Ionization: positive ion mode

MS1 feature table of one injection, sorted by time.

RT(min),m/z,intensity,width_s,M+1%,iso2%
0.46,145.957,1.2e1,8,-,-
0.46,135.947,1.0e1,4,-,-
0.46,101.043,3.0e0,5,-,-
0.47,163.943,8.1e0,4,-,-
0.49,113.965,3.6e1,8,-,-
0.49,186.962,2.7e1,9,-,-
0.51,117.935,1.3e1,8,-,-
0.51,118.949,5.1e0,4,-,-
0.53,102.096,7.1e0,6,-,-
0.54,128.950,2.2e1,3,-,-
0.54,159.960,8.1e0,7,-,-
0.56,130.970,3.5e1,14,-,-
0.56,151.953,4.1e0,4,-,-
0.56,126.970,3.0e0,6,-,-
0.57,130.966,2.9e1,4,-,-
0.59,117.939,1.3e1,4,-,-
0.61,143.964,2.1e1,5,-,-
0.61,102.089,4.1e0,4,-,-
0.62,139.963,1.0e1,6,-,-
0.62,163.942,5.1e0,4,-,-
0.63,149.954,5.1e0,3,-,-
0.65,135.938,5.1e0,5,-,-
0.69,146.168,2.5e1,4,-,-
0.70,123.044,2.4e1,3,-,-
0.70,512.812,1.9e1,3,-,-
0.70,125.043,5.1e0,3,-,-
0.71,301.904,3.6e1,3,-,-
0.71,243.020,3.2e1,3,-,-
0.71,263.937,2.9e1,4,-,-
0.71,483.856,2.6e1,3,-,-
0.71,233.928,1.8e1,3,-,-
0.71,727.840,1.4e1,3,-,-
0.72,105.007,2.1e1,4,-,-
0.72,584.887,1.8e1,3,-,-
0.72,170.064,1.6e1,3,-,-
0.72,227.990,1.5e1,3,-,-
0.72,331.850,9.1e0,4,-,-
0.73,130.019,2.4e1,3,-,-
0.73,153.034,2.0e1,4,-,-
0.74,152.036,2.6e1,3,-,-
0.78,1368.366,3.7e1,3,-,-
0.78,981.552,3.6e1,3,-,-
0.78,988.561,3.5e1,4,-,-
0.78,1337.428,3.2e1,3,-,-
0.79,1462.315,3.7e1,4,-,-
0.85,173.024,1.1e1,5,-,-
0.85,130.969,1.3e1,4,-,-
0.86,202.954,1.7e1,3,-,-
0.89,463.887,6.1e0,4,-,-
0.90,105.110,9.3e0,2,-,-
0.94,1054.825,3.4e1,2,-,-
0.94,1190.425,2.7e1,3,-,-
0.94,1125.316,2.3e1,3,-,-
0.95,253.074,3.2e1,3,-,-
0.95,631.143,2.5e1,3,-,-
0.95,133.059,1.3e1,4,-,-
0.96,370.082,2.7e1,4,-,-
0.96,134.046,2.8e1,7,-,-
0.97,805.187,3.4e1,5,-,-
0.97,354.108,3.0e1,5,-,-
0.97,397.046,2.9e1,5,-,-
0.97,1201.248,2.7e1,3,-,-
0.99,229.975,1.1e1,4,-,-
1.00,499.113,2.3e1,3,-,-
1.00,463.070,1.4e1,6,-,-
1.00,415.044,6.4e0,4,-,-
1.01,366.113,3.4e1,3,-,-
1.01,537.080,2.0e1,5,-,-
1.01,133.064,1.0e1,4,-,-
1.01,487.050,9.1e0,4,-,-
1.02,184.077,8.1e0,5,-,-
1.03,494.014,1.9e1,7,-,-
1.06,393.990,1.8e1,5,-,-
1.06,490.185,1.1e1,5,-,-
1.06,158.984,9.2e0,4,-,-
1.07,321.965,2.5e1,3,-,-
1.07,138.056,1.3e1,5,-,-
1.07,104.070,6.1e0,8,-,-
1.07,116.063,6.5e0,6,-,-
1.08,128.952,1.5e1,3,-,-
1.09,205.953,2.6e1,5,-,-
1.10,157.015,3.0e1,10,-,-
1.11,322.972,3.4e1,5,-,-
1.11,102.056,6.1e0,4,-,-
1.11,466.004,4.1e0,3,-,-
1.12,141.957,2.0e1,7,-,-
1.12,393.980,1.6e1,4,-,-
1.12,145.042,9.1e0,3,-,-
1.12,279.055,7.1e0,5,-,-
1.12,127.036,1.5e1,6,-,-
1.12,358.927,6.1e0,7,-,-
1.14,248.040,4.1e0,5,-,-
1.15,348.078,1.9e1,3,-,-
1.15,111.034,8.1e0,7,-,-
1.15,102.090,6.1e0,6,-,-
1.16,435.018,4.1e0,5,-,-
1.18,259.964,9.6e0,5,-,-
1.18,130.969,1.4e1,6,-,-
1.18,138.054,5.1e0,5,-,-
1.18,171.038,2.0e0,4,-,-
